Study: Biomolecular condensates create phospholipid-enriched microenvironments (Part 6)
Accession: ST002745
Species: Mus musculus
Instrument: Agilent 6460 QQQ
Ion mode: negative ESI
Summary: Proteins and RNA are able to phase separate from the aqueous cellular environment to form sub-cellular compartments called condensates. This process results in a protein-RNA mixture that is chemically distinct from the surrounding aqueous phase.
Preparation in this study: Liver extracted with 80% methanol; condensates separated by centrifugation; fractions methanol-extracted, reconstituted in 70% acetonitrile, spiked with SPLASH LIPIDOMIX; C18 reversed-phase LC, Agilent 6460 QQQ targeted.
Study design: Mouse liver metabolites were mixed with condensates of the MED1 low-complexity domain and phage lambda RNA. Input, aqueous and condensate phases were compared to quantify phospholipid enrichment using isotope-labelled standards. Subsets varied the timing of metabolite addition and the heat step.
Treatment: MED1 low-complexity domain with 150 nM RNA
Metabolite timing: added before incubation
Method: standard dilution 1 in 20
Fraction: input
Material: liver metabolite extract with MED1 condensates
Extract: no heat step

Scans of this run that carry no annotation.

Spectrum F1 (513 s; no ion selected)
s, 40-100% | 288.290

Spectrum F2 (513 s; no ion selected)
s, 40-100% | 241.200

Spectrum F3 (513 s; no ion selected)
s, 40-100% | 241.000

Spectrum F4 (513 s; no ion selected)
s, 40-100% | 255.200

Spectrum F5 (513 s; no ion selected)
s, 40-100% | 255.200

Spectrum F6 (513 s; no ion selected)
s, 40-100% | 255.200

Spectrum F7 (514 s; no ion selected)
s, 40-100% | 255.200

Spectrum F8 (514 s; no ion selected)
s, 40-100% | 288.290

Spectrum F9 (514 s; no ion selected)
s, 40-100% | 241.200

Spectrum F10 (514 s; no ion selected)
s, 40-100% | 241.000

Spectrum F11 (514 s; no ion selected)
s, 40-100% | 255.200

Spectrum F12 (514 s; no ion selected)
s, 40-100% | 255.200

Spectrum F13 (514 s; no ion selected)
s, 40-100% | 255.200

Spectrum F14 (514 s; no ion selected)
s, 40-100% | 255.200

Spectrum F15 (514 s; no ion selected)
s, 40-100% | 288.290

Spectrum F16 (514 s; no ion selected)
s, 40-100% | 241.200

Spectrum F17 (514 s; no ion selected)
s, 40-100% | 241.000

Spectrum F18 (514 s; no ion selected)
s, 40-100% | 255.200

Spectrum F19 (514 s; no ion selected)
s, 40-100% | 255.200

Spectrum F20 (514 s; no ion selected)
s, 40-100% | 255.200

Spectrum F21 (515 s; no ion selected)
s, 40-100% | 255.200

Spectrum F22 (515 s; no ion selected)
s, 40-100% | 288.290

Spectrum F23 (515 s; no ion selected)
s, 40-100% | 241.200

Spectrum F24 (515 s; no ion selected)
s, 40-100% | 241.000

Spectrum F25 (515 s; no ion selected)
s, 40-100% | 255.200

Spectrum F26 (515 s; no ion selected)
s, 40-100% | 255.200

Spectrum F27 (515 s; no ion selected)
s, 40-100% | 255.200

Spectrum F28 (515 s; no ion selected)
s, 40-100% | 255.200

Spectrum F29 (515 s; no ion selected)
s, 40-100% | 288.290

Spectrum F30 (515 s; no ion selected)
s, 40-100% | 241.200

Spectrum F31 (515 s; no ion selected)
s, 40-100% | 241.000

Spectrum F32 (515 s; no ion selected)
s, 40-100% | 255.200

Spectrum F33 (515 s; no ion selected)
s, 40-100% | 255.200

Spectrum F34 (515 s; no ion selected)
s, 40-100% | 255.200

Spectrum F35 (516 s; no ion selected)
s, 40-100% | 255.200

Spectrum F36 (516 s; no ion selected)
s, 40-100% | 288.290

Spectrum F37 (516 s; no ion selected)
s, 40-100% | 241.200

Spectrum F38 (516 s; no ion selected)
s, 40-100% | 241.000

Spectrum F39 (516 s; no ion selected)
s, 40-100% | 255.200

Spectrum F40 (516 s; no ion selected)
s, 40-100% | 255.200
